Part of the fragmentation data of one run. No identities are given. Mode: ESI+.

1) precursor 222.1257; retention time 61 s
104.0533	48
125.0561	43
126.0629	64
128.9727	54
145.0762	103
147.0266	141
154.0751	999
154.1186	43
165.0338	65
186.0903	47

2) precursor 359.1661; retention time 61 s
157.0833	632
163.0757	235
182.0611	155
191.0547	138
195.0315	238
195.0515	287
197.0504	172
207.0308	390
211.0393	215
223.0476	999
225.0034	396
226.0825	241
241.0551	746
272.0938	166
295.2138	141
311.1383	373

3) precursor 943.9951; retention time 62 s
118.0854	124
329.9831	100
465.0835	43
571.8838	91
632.8109	48
680.2658	134
708.9180	28
865.8529	46
901.9992	63
941.9480	59
943.9908	999

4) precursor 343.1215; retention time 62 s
149.0150	164
163.0784	126
170.1113	81
172.0311	142
191.0582	623
207.0249	175
209.0460	81
217.8931	74
227.0336	653
228.1267	155
246.0562	99
247.0993	81
262.0345	124
296.9327	216
298.1724	153
298.9905	124
307.1420	999
307.1789	299
314.1515	162
325.1571	169
325.2092	151
326.0271	198
341.2733	207
343.1263	448

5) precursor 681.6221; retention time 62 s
154.0741	999
156.0690	105
157.0877	57
185.0836	51
191.0587	109
227.9281	53
247.9306	100
279.0466	47
291.9705	45
303.8891	59
307.1441	99
339.9400	63
410.0283	63
411.0152	44
425.9166	51
448.8570	45
455.4699	79
473.9416	74
482.4654	53
492.9441	43
504.9989	58
547.5239	322
548.0359	271
548.5234	195
556.5281	99
557.0534	58
568.0410	59
581.0898	53
598.2917	58
614.5693	55

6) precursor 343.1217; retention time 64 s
109.0374	281
151.0309	230
157.0854	731
163.0838	246
170.1162	165
189.0445	133
191.0555	317
191.0757	284
209.0281	239
209.0787	230
217.1195	162
227.0359	889
229.0389	304
252.1004	242
270.1571	233
296.1183	191
303.1263	317
307.1422	999
308.1489	530
309.1503	223
341.1719	175
341.2693	643
343.1186	876

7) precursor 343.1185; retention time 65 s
133.0146	125
157.0816	219
170.1245	242
171.0341	165
173.0518	160
191.0588	369
209.0262	233
209.0714	303
221.1100	80
227.0392	127
229.0365	388
229.0626	143
238.1479	230
242.9039	320
246.0514	160
249.0911	200
250.8651	150
300.1083	59
300.9959	139
307.1068	324
307.1456	999
309.1396	162
314.9979	270
325.0881	141
332.8967	245
343.1212	816

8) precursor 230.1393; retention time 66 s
95.0851	154
96.1001	264
123.0803	149
140.1069	203
162.0427	154
165.1579	52
177.1682	106
184.1148	164
192.9990	147
193.9717	188
195.9503	130
230.1381	999

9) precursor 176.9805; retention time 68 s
88.9298	170
140.9604	313
141.9588	210
146.0212	282
157.9648	328
157.9924	270
159.9652	598
176.9789	999

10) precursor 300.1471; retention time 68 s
109.1033	98
123.0805	110
147.0189	118
147.0618	291
160.0554	35
178.0444	27
184.9544	266
231.0055	135
237.0366	110
237.0681	168
254.1415	150
266.9492	272
283.1732	150
296.9874	69
298.1559	162
300.1455	999

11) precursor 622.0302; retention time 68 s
182.2164	14
185.9562	70
188.9539	39
212.9227	67
228.9069	86
246.9157	53
264.9333	34
269.9310	51
287.9417	33
288.9217	37
309.9631	55
323.1270	48
349.9554	56
351.9605	52
351.9935	46
358.3883	84
359.2499	63
387.4693	34
402.9622	51
412.9050	28
450.9338	57
455.0372	16
484.0590	53
484.9917	36
486.9570	60
505.1684	33
506.0681	38
524.0781	35
536.1725	54
540.0103	140
540.0959	26
541.9211	41
552.1507	64
558.0209	41
573.0935	31
622.0302	999

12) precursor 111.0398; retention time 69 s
87.0042	243
88.0224	543
88.2800	55
90.5258	410
97.0268	227
99.5298	999
100.7930	49

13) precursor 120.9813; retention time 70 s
84.9598	999
102.9685	392
120.9831	296

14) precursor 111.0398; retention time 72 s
88.0240	999
92.9861	332
97.0238	48
99.0111	388
100.0340	480

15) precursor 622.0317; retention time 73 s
157.0834	49
225.9531	73
245.9369	11
269.9333	41
278.1458	45
289.9397	31
311.9477	40
322.0328	44
324.1161	43
329.9678	49
332.6730	9
334.9242	33
339.9455	45
368.8739	47
391.9943	69
393.9707	106
394.1572	27
394.8569	43
409.8980	25
431.9917	39
444.8405	27
460.3183	28
461.8904	41
463.1794	23
467.0674	47
477.9981	35
488.9278	21
506.2704	28
520.9542	27
540.0245	37
541.0107	40
549.4079	52
571.7836	32
579.4662	28
622.0273	999

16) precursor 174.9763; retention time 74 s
130.9617	133
133.0652	143
154.0582	999
158.0049	436
174.9725	888

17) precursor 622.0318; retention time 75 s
229.9202	83
240.9127	59
247.9280	42
247.9541	44
248.9205	69
252.9350	47
267.9388	46
268.0835	49
268.9314	22
269.9335	38
271.9876	27
274.9316	41
289.9431	41
311.9483	29
320.9023	54
351.0048	47
351.9550	52
413.9779	104
415.3961	13
424.8564	43
445.4731	43
448.8518	12
464.8761	43
475.9949	49
477.9779	60
478.0102	34
487.9669	62
493.9975	29
512.8417	45
536.3495	82
540.0139	139
542.1348	27
558.0030	30
588.9003	55
622.0244	999

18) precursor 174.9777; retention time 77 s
106.9877	155
125.0026	381
132.0447	303
135.1047	155
141.0470	272
154.0559	999
156.9651	242
157.0837	71
157.9729	93
158.0967	142

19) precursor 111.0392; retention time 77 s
82.0229	898
88.0229	999
97.0365	432

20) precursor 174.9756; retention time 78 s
116.9763	257
117.0334	333
133.0508	364
154.0571	999
154.0804	402
156.9645	215
158.0003	770

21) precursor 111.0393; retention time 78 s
74.9742	627
100.0315	925
109.0445	999

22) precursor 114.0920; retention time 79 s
114.0914	999
114.1697	20

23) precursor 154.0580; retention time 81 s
110.9546	31
131.9713	126
132.0432	194
154.0573	999

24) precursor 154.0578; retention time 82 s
78.9966	103
119.0380	82
125.0071	115
132.0437	226
134.9842	72
135.9454	43
136.0741	48
138.1814	21
154.0571	999

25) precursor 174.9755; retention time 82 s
124.9969	94
125.9887	247
146.0242	140
154.0618	398
156.9619	382
157.1059	107
157.9618	196
158.0054	176
174.9767	999

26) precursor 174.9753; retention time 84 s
110.0041	99
113.0650	68
118.0263	127
132.0480	113
138.9742	68
146.0310	65
154.0582	999
156.9757	79
158.0049	205
167.0835	75

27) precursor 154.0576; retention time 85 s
101.0254	73
105.0428	63
107.9493	52
125.0046	65
132.0432	338
136.0738	61
141.0452	80
154.0570	999

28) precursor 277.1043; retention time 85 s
111.0435	178
131.0010	97
163.0309	118
177.1276	172
212.9199	230
219.0503	397
231.0571	109
234.9647	223
236.9509	133
237.0590	112
251.0607	131
257.0481	103
257.2081	62
257.9720	127
258.9229	165
260.9935	86
269.9193	133
277.1043	999

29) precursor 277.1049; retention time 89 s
146.0247	94
179.1443	97
189.0413	89
194.9077	146
227.0142	112
230.9884	108
231.0283	146
234.9607	111
237.0608	209
255.0404	62
257.2460	139
258.0807	66
259.0223	93
266.9520	187
277.1032	999

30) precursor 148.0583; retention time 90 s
103.0734	203
104.9314	288
114.0423	346
139.0526	999

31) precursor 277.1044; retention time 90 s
191.0917	99
201.0390	90
207.0492	143
216.9775	73
234.9565	74
248.9354	80
262.1195	115
268.2618	22
277.1020	999

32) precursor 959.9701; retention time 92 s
319.9258	337
386.4745	341
453.9491	247
466.0149	263
565.9852	90
587.9854	49
688.7077	238
730.7894	255
746.6973	251
752.7673	275
769.6595	214
812.6857	201
840.1767	501
871.0290	218
958.0020	929
959.9819	999

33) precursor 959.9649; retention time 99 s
361.9498	169
427.8385	201
508.0048	222
586.8494	153
606.6755	55
714.5764	55
714.8415	39
715.4818	62
736.1353	153
784.7670	192
799.8786	107
847.7775	94
863.1916	126
892.6575	55
922.0145	89
922.0451	98
957.9897	345
959.9647	999

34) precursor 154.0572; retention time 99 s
89.9400	54
106.9587	26
106.9912	101
112.9890	122
118.9425	72
123.0053	160
125.0008	196
125.0296	123
130.9802	108
134.9424	132
154.0572	999

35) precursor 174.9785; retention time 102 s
152.9550	151
154.0536	999
154.9881	46
155.9346	77
156.9741	131
157.0742	177
165.9600	247

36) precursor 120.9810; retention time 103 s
84.9601	999
102.9720	389
103.0176	51
120.9797	193

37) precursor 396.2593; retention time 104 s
158.1162	489
165.0875	169
239.1472	999
241.1613	212
261.1369	87
277.1032	134
290.8957	102
307.1097	175
314.8929	115
325.0928	182
341.8441	147
342.8572	188
363.3585	201
372.0311	132
379.1686	102
381.1718	182
396.2568	205

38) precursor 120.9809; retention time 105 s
79.0134	46
84.9574	925
85.9625	244
102.0113	249
102.9684	999
104.0078	184
120.9814	168

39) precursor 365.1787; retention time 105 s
196.9924	55
207.0570	89
230.1471	78
239.1866	82
251.0798	54
258.0237	77
277.8641	80
313.8846	77
316.9206	85
335.2223	34
365.1774	999

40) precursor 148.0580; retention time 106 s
98.9746	47
117.0403	203
126.0497	196
130.0046	57
135.0497	101
139.0521	999
143.9805	58
148.0564	351

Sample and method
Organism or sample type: Homo sapiens
Mass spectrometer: maXis
Preparation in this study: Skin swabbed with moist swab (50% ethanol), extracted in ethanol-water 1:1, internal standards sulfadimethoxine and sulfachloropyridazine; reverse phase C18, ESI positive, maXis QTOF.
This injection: extract: ethanol-water 1:1; clinical group: healthy; material: facial skin swab; method: C18 reverse phase, ESI positive, maXis
Project: Shiseido skin samples
Keywords: skin, beauty products
